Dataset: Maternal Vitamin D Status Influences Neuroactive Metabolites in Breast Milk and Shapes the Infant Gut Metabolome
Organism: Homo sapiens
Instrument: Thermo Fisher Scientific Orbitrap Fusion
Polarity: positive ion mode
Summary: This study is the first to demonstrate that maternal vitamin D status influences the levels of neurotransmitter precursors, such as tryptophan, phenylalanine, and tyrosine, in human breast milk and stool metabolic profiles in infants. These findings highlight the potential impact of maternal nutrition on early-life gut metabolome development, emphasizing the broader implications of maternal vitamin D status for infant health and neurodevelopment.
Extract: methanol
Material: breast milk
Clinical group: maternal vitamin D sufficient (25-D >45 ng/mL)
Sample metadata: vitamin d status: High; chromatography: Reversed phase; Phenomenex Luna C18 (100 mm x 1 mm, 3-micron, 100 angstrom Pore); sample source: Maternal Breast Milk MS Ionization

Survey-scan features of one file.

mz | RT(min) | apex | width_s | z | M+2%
111.0203 | 31.02 | 7.0e4 | 4 | - | -
146.9803 | 31.03 | 1.1e5 | 3 | - | -
249.1479 | 31.03 | 1.3e4 | 10 | 2 | -
146.9803 | 31.08 | 9.7e4 | 3 | - | -
459.3856 | 31.08 | 1.8e4 | 11 | - | -
306.1604 | 31.10 | 2.0e4 | 6 | - | -
453.2094 | 31.10 | 1.9e4 | 5 | - | -
638.3630 | 31.10 | 1.4e4 | 4 | - | -
111.0203 | 31.12 | 7.3e4 | 8 | - | -
371.2979 | 31.13 | 1.6e4 | 11 | - | -
188.9577 | 31.21 | 6.9e4 | 136 | - | -
146.9803 | 31.22 | 1.1e5 | 6 | - | -
111.0203 | 31.22 | 8.0e4 | 4 | - | -
338.3417 | 31.22 | 7.6e4 | 12 | 1 | -
247.1666 | 31.22 | 5.3e4 | 108 | - | -
114.0914 | 31.22 | 4.4e4 | 31 | 1 | -
308.1878 | 31.22 | 3.9e4 | 68 | - | -
147.0652 | 31.22 | 3.1e4 | 33 | - | -
327.7033 | 31.22 | 2.9e4 | 86 | - | -
207.1240 | 31.22 | 2.6e4 | 157 | - | -
481.2616 | 31.22 | 2.3e4 | 20 | - | -
336.3261 | 31.22 | 2.2e4 | 6 | - | -
158.1540 | 31.22 | 2.1e4 | 73 | - | -
166.0975 | 31.22 | 1.5e4 | 14 | - | -
118.0863 | 31.22 | 1.4e4 | 3 | - | -
547.4388 | 31.22 | 1.3e4 | 12 | - | -
550.6281 | 31.23 | 7.5e4 | 6 | - | -
620.5087 | 31.23 | 5.5e4 | 13 | 1 | -
522.5968 | 31.23 | 4.6e4 | 6 | 1 | -
487.3450 | 31.23 | 4.6e4 | 6 | 1 | -
485.3837 | 31.23 | 4.0e4 | 6 | 1 | -
129.0546 | 31.23 | 3.9e4 | 54 | - | -
615.4645 | 31.23 | 3.6e4 | 6 | 1 | -
427.3612 | 31.23 | 3.6e4 | 13 | 1 | -
543.4077 | 31.23 | 3.4e4 | 6 | 1 | -
637.3612 | 31.23 | 3.1e4 | 6 | - | -
617.4803 | 31.23 | 3.1e4 | 6 | 1 | -
447.3682 | 31.23 | 1.8e4 | 13 | 1 | -
525.2878 | 31.23 | 1.7e4 | 12 | 1 | -
447.3467 | 31.23 | 1.6e4 | 14 | 1 | -
404.3522 | 31.23 | 1.6e4 | 5 | - | -
639.5553 | 31.23 | 1.5e4 | 6 | - | -
577.3948 | 31.23 | 1.4e4 | 8 | - | -
396.4198 | 31.23 | 1.4e4 | 6 | 1 | -
641.4378 | 31.23 | 1.4e4 | 6 | 1 | -
371.2992 | 31.24 | 1.6e4 | 4 | - | -
146.9803 | 31.30 | 9.1e4 | 1 | - | -
146.9803 | 31.31 | 1.1e5 | 6 | - | -
371.3007 | 31.31 | 2.1e4 | 4 | - | -
434.3011 | 31.36 | 4.0e4 | 9 | - | -
111.0203 | 31.36 | 7.0e4 | 5 | - | -
156.9906 | 31.37 | 1.7e4 | 136 | - | -
139.9879 | 31.38 | 6.9e4 | 74 | - | -
111.0203 | 31.43 | 8.0e4 | 4 | - | -
146.9803 | 31.44 | 1.1e5 | 4 | - | -
371.3288 | 31.47 | 4.3e4 | 4 | - | -
434.3012 | 31.47 | 3.7e4 | 5 | 1 | -
371.3263 | 31.47 | 2.5e4 | 4 | - | -
307.6914 | 31.47 | 2.5e4 | 37 | - | -
545.4233 | 31.47 | 2.1e4 | 4 | - | -
523.6002 | 31.47 | 1.9e4 | 4 | - | -
559.4023 | 31.47 | 1.6e4 | 7 | - | -
577.3949 | 31.47 | 1.6e4 | 6 | - | -
174.0761 | 31.47 | 1.5e4 | 10 | - | -
616.4670 | 31.47 | 1.4e4 | 6 | - | -
639.5551 | 31.47 | 1.4e4 | 4 | - | -
637.3611 | 31.48 | 2.7e4 | 6 | - | -
533.3869 | 31.48 | 2.0e4 | 6 | 1 | -
527.4666 | 31.48 | 1.9e4 | 6 | - | -
111.0203 | 31.53 | 7.4e4 | 4 | - | -
207.0175 | 31.56 | 2.2e4 | 160 | - | -
111.0204 | 31.58 | 8.8e4 | 4 | - | -
307.1900 | 31.59 | 8.4e4 | 78 | - | -
114.0914 | 31.59 | 4.3e4 | 5 | - | -
162.0761 | 31.59 | 4.1e4 | 33 | 1 | -
199.1805 | 31.59 | 1.4e4 | 34 | - | -
146.0812 | 31.59 | 1.3e4 | 4 | - | -
371.3003 | 31.60 | 1.9e4 | 8 | - | -
111.0203 | 31.61 | 7.1e4 | 2 | - | -
550.6282 | 31.63 | 7.1e4 | 5 | - | -
522.5969 | 31.63 | 4.6e4 | 5 | - | -
478.3994 | 31.63 | 3.9e4 | 5 | 1 | -
434.3012 | 31.63 | 3.9e4 | 5 | - | -
485.3837 | 31.63 | 3.8e4 | 5 | 1 | -
615.4644 | 31.63 | 2.9e4 | 5 | - | -
371.3263 | 31.63 | 2.4e4 | 3 | - | -
500.4124 | 31.63 | 1.8e4 | 4 | - | -
500.4213 | 31.63 | 1.7e4 | 5 | - | -
369.3920 | 31.63 | 1.4e4 | 5 | - | -
605.4262 | 31.63 | 1.3e4 | 8 | - | -
139.9879 | 31.65 | 7.4e4 | 109 | 1 | -
129.0546 | 31.65 | 3.6e4 | 14 | - | -
499.4184 | 31.66 | 9.9e4 | 5 | - | -
121.9662 | 31.66 | 3.4e4 | 94 | - | -
470.4203 | 31.66 | 1.3e4 | 3 | - | -
163.1329 | 31.71 | 1.3e4 | 8 | - | -
111.0203 | 31.72 | 8.4e4 | 4 | - | -
112.0180 | 31.72 | 3.6e4 | 29 | - | -
491.3704 | 31.75 | 1.0e5 | 5 | 1 | 5
368.3888 | 31.75 | 5.0e4 | 5 | 1 | -
